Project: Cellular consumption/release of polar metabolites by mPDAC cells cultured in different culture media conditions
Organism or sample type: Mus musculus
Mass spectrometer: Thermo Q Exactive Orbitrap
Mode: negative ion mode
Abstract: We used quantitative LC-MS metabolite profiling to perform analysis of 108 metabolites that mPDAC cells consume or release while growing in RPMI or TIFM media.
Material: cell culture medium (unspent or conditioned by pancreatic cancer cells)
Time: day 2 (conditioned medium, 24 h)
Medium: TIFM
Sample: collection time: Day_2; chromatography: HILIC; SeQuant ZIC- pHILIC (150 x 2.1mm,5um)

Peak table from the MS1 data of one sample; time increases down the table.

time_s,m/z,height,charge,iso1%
606,305.014,7.8e4,-,-
606,144.068,5.8e4,-,-
606,134.867,5.0e4,-,-
606,163.036,4.5e4,-,-
606,362.025,4.0e4,-,-
606,421.008,2.7e4,-,-
606,310.999,2.0e4,-,-
608,274.010,1.4e5,-,-
608,301.978,1.1e5,1,16
608,96.986,9.0e4,-,-
608,150.088,4.6e4,-,-
608,447.025,3.5e4,-,-
608,181.047,2.3e4,-,-
608,273.002,2.2e4,-,-
609,378.957,1.5e5,1,20
609,270.105,1.3e5,-,-
609,302.975,1.0e5,-,-
609,132.925,7.3e4,-,-
609,369.048,6.5e4,-,-
609,177.071,4.5e4,-,-
609,91.031,2.8e4,-,-
609,309.027,2.2e4,-,-
610,313.933,1.0e5,-,-
610,310.905,9.6e4,-,-
610,272.885,5.4e4,-,-
610,234.923,4.9e4,-,-
610,225.101,4.6e4,-,-
610,166.027,4.1e4,-,-
610,269.966,2.9e4,-,-
610,237.952,2.7e4,-,-
610,140.920,2.4e4,-,-
611,116.929,1.1e5,-,-
611,453.931,4.4e4,-,-
611,277.966,2.8e4,-,-
612,174.956,2.1e5,-,-
612,254.884,8.5e4,-,-
612,252.886,7.8e4,-,-
612,288.911,7.7e4,-,-
612,195.908,5.2e4,-,-
612,229.974,3.6e4,-,-
612,324.046,3.6e4,-,-
612,106.042,3.5e4,-,-
612,336.901,3.4e4,-,-
612,411.093,3.4e4,-,-
614,286.914,1.4e5,-,-
614,209.936,9.4e4,-,-
614,265.085,8.0e4,-,-
614,319.030,7.4e4,-,-
614,236.955,4.7e4,-,-
614,175.063,3.2e4,-,-
614,135.946,3.1e4,-,-
614,188.941,2.9e4,-,-
614,292.061,2.7e4,-,-
614,287.914,2.6e4,-,-
614,292.894,2.3e4,-,-
614,314.933,2.3e4,-,-
614,298.916,2.2e4,-,-
615,217.085,2.0e5,1,13
615,282.012,1.8e5,1,25
615,358.991,1.5e5,-,-
615,287.111,1.3e5,-,-
615,247.992,1.1e5,-,-
615,279.002,1.1e5,-,-
615,355.981,1.0e5,-,-
615,284.101,8.4e4,-,-
615,208.085,8.3e4,-,-
615,280.000,8.2e4,-,-
615,233.926,6.0e4,-,-
615,284.140,5.7e4,-,-
615,138.060,5.6e4,-,-
615,293.131,5.2e4,-,-
615,334.101,4.9e4,-,-
615,185.024,4.8e4,-,-
615,254.044,4.2e4,-,-
615,78.920,3.2e4,-,-
615,182.014,3.1e4,-,-
615,357.942,3.0e4,-,-
615,290.121,3.0e4,-,-
615,81.046,2.7e4,-,-
615,130.958,2.0e4,-,-
616,316.113,1.8e5,-,-
616,136.045,1.2e5,-,-
616,283.010,1.2e5,-,-
616,306.079,8.2e4,-,-
616,249.999,7.1e4,-,-
616,225.112,6.1e4,-,-
616,188.094,6.1e4,-,-
616,258.923,5.3e4,-,-
616,237.007,4.7e4,-,-
616,354.083,4.5e4,-,-
616,238.130,4.4e4,-,-
616,211.933,3.8e4,-,-
616,251.034,3.6e4,-,-
616,147.039,2.9e4,-,-
616,340.980,2.8e4,-,-
616,165.060,2.4e4,-,-
616,268.903,2.2e4,-,-
617,146.039,1.9e5,-,-
617,150.024,1.7e5,-,-
617,219.067,1.3e5,-,-
617,203.035,8.4e4,-,-
617,170.014,5.2e4,-,-
617,200.025,5.2e4,-,-
617,172.021,4.1e4,-,-
617,80.917,3.7e4,-,-
617,381.103,3.3e4,-,-
617,268.098,2.9e4,-,-
617,311.171,2.4e4,-,-
618,266.942,2.6e5,-,-
618,397.992,1.3e5,-,-
618,423.929,8.9e4,-,-
618,284.953,7.7e4,-,-
618,403.009,7.1e4,-,-
618,219.040,6.4e4,-,-
618,362.931,4.5e4,-,-
618,312.354,2.6e4,-,-
619,146.029,2.3e5,-,-
619,170.998,1.7e5,-,-
619,321.013,1.0e5,-,-
619,322.010,1.0e5,-,-
619,271.063,6.9e4,-,-
619,151.080,6.2e4,-,-
619,326.030,6.2e4,-,-
619,250.079,5.1e4,-,-
619,94.972,5.1e4,-,-
619,327.027,4.4e4,-,-
619,422.081,3.6e4,-,-
619,331.129,3.1e4,-,-
621,317.098,1.5e5,-,-
621,94.985,9.3e4,-,-
621,226.096,7.6e4,-,-
621,293.045,7.2e4,-,-
621,290.140,6.4e4,-,-
621,326.112,6.3e4,-,-
621,151.054,6.2e4,-,-
621,151.039,5.3e4,-,-
621,136.086,4.2e4,-,-
621,113.227,3.5e4,-,-
621,171.068,3.2e4,-,-
621,119.947,2.8e4,-,-
622,147.044,2.4e5,-,-
622,263.057,2.2e5,-,-
622,152.061,1.2e5,-,-
622,106.070,9.9e4,-,-
622,423.963,9.3e4,-,-
622,152.013,9.1e4,-,-
622,115.004,8.4e4,-,-
622,141.276,7.3e4,-,-
622,465.160,6.3e4,-,-
622,135.032,5.9e4,-,-
622,157.052,4.6e4,-,-
622,85.190,4.3e4,-,-
622,188.427,4.0e4,-,-
622,162.539,3.9e4,-,-
622,85.185,3.6e4,-,-
622,411.494,3.5e4,-,-
622,137.987,3.5e4,-,-
622,74.843,3.4e4,-,-
622,98.806,3.4e4,-,-
622,97.989,3.3e4,-,-
622,395.752,3.2e4,-,-
622,90.447,3.1e4,-,-
622,206.201,2.9e4,-,-
622,75.022,2.9e4,-,-
622,276.080,2.8e4,-,-
622,133.802,2.7e4,-,-
623,334.131,1.0e5,-,-
623,334.983,8.0e4,-,-
623,662.404,6.9e4,-,-
623,523.380,6.7e4,-,-
623,865.179,6.2e4,-,-
623,753.669,4.9e4,-,-
623,294.400,4.8e4,-,-
623,192.244,4.8e4,-,-
623,144.137,4.6e4,-,-
623,250.851,4.5e4,-,-
623,119.313,4.3e4,-,-
623,116.047,4.3e4,-,-
623,129.057,4.3e4,-,-
623,125.901,4.3e4,-,-
623,98.026,4.2e4,-,-
623,201.636,3.9e4,-,-
623,245.159,3.9e4,-,-
623,124.301,3.9e4,-,-
623,176.459,3.8e4,-,-
623,216.295,3.8e4,-,-
623,136.735,3.7e4,-,-
623,80.141,3.4e4,-,-
623,165.602,3.4e4,-,-
623,169.819,3.4e4,-,-
623,88.799,3.3e4,-,-
623,115.961,3.3e4,-,-
623,329.090,3.2e4,-,-
623,81.197,2.9e4,-,-
623,143.109,2.9e4,-,-
623,103.898,2.9e4,-,-
623,71.795,2.7e4,-,-
623,70.628,2.7e4,-,-
623,87.592,2.6e4,-,-
623,86.409,2.2e4,-,-
624,329.115,1.4e5,-,-
624,303.135,1.1e5,-,-
624,146.020,1.0e5,-,-
624,175.039,8.7e4,-,-
624,146.072,8.6e4,-,-
624,205.037,7.5e4,-,-
624,662.394,5.7e4,-,-
624,122.986,4.9e4,-,-
624,294.404,4.9e4,-,-
624,224.246,4.5e4,-,-
624,586.765,4.3e4,-,-
624,264.922,3.9e4,-,-
624,287.175,3.9e4,-,-
624,237.872,3.8e4,-,-
624,149.317,3.7e4,-,-
624,115.603,3.5e4,-,-
624,89.206,3.3e4,-,-
624,105.986,3.2e4,-,-
624,120.547,3.2e4,-,-
624,167.037,3.1e4,-,-
624,125.903,3.1e4,-,-
624,96.132,3.0e4,-,-
624,146.692,2.7e4,-,-
624,72.391,2.6e4,-,-
624,102.876,2.6e4,-,-
624,74.215,2.0e4,-,-
625,321.144,1.5e5,-,-
625,151.083,1.3e5,-,-
625,146.062,1.2e5,-,-
625,146.056,1.2e5,-,-
625,159.482,1.0e5,-,-
625,146.035,8.1e4,-,-
625,423.939,7.2e4,-,-
625,159.423,5.9e4,-,-
625,350.361,5.8e4,-,-
625,159.541,5.3e4,-,-
625,94.973,5.2e4,-,-
625,586.759,5.1e4,-,-
625,221.006,4.4e4,-,-
625,108.137,4.4e4,-,-
625,360.118,4.1e4,-,-
625,94.774,3.7e4,-,-
625,436.953,3.5e4,-,-
625,157.125,3.1e4,-,-
625,81.553,3.1e4,-,-
625,75.477,2.8e4,-,-
625,111.490,2.7e4,-,-
625,74.188,2.7e4,-,-
625,86.021,2.4e4,-,-
625,104.003,2.3e4,-,-
626,315.084,2.4e5,-,-
626,151.069,1.8e5,-,-
626,173.046,1.6e5,-,-
626,269.129,1.5e5,-,-
626,245.064,1.0e5,-,-
626,85.013,9.9e4,-,-
626,174.048,7.4e4,-,-
626,152.068,7.0e4,-,-
626,156.031,6.1e4,-,-
626,327.164,4.8e4,-,-
626,168.752,4.4e4,-,-
626,188.417,4.3e4,-,-
626,256.743,4.2e4,-,-
626,481.185,4.2e4,-,-
626,132.049,3.9e4,-,-
626,232.614,3.8e4,-,-
626,184.705,3.5e4,-,-
626,340.994,3.1e4,-,-
626,74.994,3.1e4,-,-
626,74.224,2.9e4,-,-
626,82.274,2.6e4,-,-
626,74.531,2.4e4,-,-
628,320.100,2.5e5,-,-
628,423.954,7.5e4,-,-
628,337.065,7.2e4,-,-
628,92.470,3.9e4,-,-
628,109.795,3.2e4,-,-
628,91.713,2.6e4,-,-
628,107.594,2.5e4,-,-
628,171.993,2.4e4,-,-
628,109.239,2.3e4,-,-
629,256.022,9.8e4,-,-
629,154.052,7.3e4,-,-
629,342.082,6.3e4,-,-
629,326.161,6.2e4,-,-
629,91.041,3.6e4,-,-
630,151.045,2.3e5,-,-
630,193.047,1.5e5,-,-
630,193.066,1.4e5,-,-
630,115.004,1.3e5,-,-
630,159.425,3.8e4,-,-
630,85.187,2.4e4,-,-
631,165.051,1.4e5,-,-
631,283.099,7.8e4,-,-
631,284.102,4.5e4,-,-
631,159.031,4.2e4,-,-
631,221.007,2.7e4,-,-
632,279.085,6.1e4,-,-
632,271.319,4.2e4,-,-
632,159.543,3.7e4,-,-
632,184.063,3.3e4,-,-
632,85.250,2.9e4,-,-
632,197.041,2.9e4,-,-
632,288.116,2.9e4,-,-
632,138.004,2.9e4,-,-
632,307.128,2.7e4,-,-
632,436.947,2.0e4,-,-
634,166.083,1.7e5,-,-
634,305.081,1.0e5,-,-
634,423.932,9.3e4,-,-
634,272.091,8.4e4,-,-
634,301.068,6.7e4,-,-
634,310.098,5.7e4,-,-
634,256.238,3.1e4,-,-
635,114.021,1.2e5,-,-
635,136.029,1.2e5,-,-
635,312.008,6.0e4,-,-
635,136.021,4.5e4,-,-
635,74.195,2.7e4,-,-
635,85.173,2.7e4,-,-
635,98.784,2.3e4,-,-
635,85.153,2.2e4,-,-
636,132.036,2.5e5,-,-
636,136.059,9.5e4,-,-
636,136.036,8.7e4,-,-
636,265.070,6.4e4,-,-
636,132.023,5.8e4,-,-
636,523.381,3.1e4,-,-
636,157.052,3.1e4,-,-
636,224.231,2.8e4,-,-
636,114.057,2.6e4,-,-
636,176.458,2.5e4,-,-
636,340.996,2.4e4,-,-
636,312.101,2.0e4,-,-
637,158.027,1.7e5,-,-
637,287.052,1.3e5,-,-
637,209.061,6.1e4,-,-
637,159.485,5.8e4,-,-
637,137.992,5.3e4,-,-
637,171.008,4.7e4,-,-
637,216.014,2.2e4,-,-
637,506.349,2.1e4,-,-
637,128.193,2.1e4,-,-
638,91.051,2.3e5,-,-
638,295.079,2.0e5,-,-
638,118.034,1.2e5,-,-
638,383.976,8.6e4,-,-
638,179.031,8.0e4,-,-
638,222.064,4.7e4,-,-
638,313.048,4.3e4,-,-
638,307.995,3.9e4,-,-
638,171.068,3.7e4,-,-
638,220.028,2.9e4,-,-
638,446.086,2.9e4,-,-
638,137.988,2.8e4,-,-
638,211.734,2.5e4,-,-
638,85.176,2.1e4,-,-
638,411.497,2.1e4,-,-
639,269.083,1.8e5,-,-
639,137.042,1.5e5,-,-
639,154.013,1.3e5,-,-
639,96.986,1.1e5,-,-
639,157.016,8.2e4,-,-
639,175.049,6.0e4,-,-
639,188.418,4.9e4,-,-
639,436.059,4.8e4,-,-
639,194.006,3.4e4,-,-
639,360.119,2.4e4,-,-
639,144.640,2.3e4,-,-
639,329.089,2.2e4,-,-
639,312.016,2.1e4,-,-
641,132.027,2.6e5,-,-
641,273.097,1.7e5,-,-
641,133.028,1.2e5,-,-
641,136.031,1.0e5,-,-
641,140.244,4.9e4,-,-
641,134.867,4.3e4,-,-
641,317.061,3.0e4,-,-
641,87.046,2.2e4,-,-
642,387.990,1.2e5,-,-
642,132.018,7.6e4,-,-
642,334.975,4.3e4,-,-
642,272.885,3.8e4,-,-
642,199.956,3.1e4,-,-
643,190.020,1.5e5,-,-
643,136.061,1.3e5,-,-
643,132.046,9.5e4,-,-
643,311.011,8.7e4,-,-
643,94.990,5.4e4,-,-
643,123.038,4.9e4,-,-
643,192.025,3.6e4,-,-
643,195.908,3.5e4,-,-
643,236.046,3.4e4,-,-
643,129.034,2.6e4,-,-
643,75.037,2.5e4,-,-
643,129.006,2.4e4,-,-
643,81.046,2.0e4,-,-
644,211.077,1.9e5,-,-
644,179.059,9.6e4,-,-
644,112.041,8.7e4,-,-
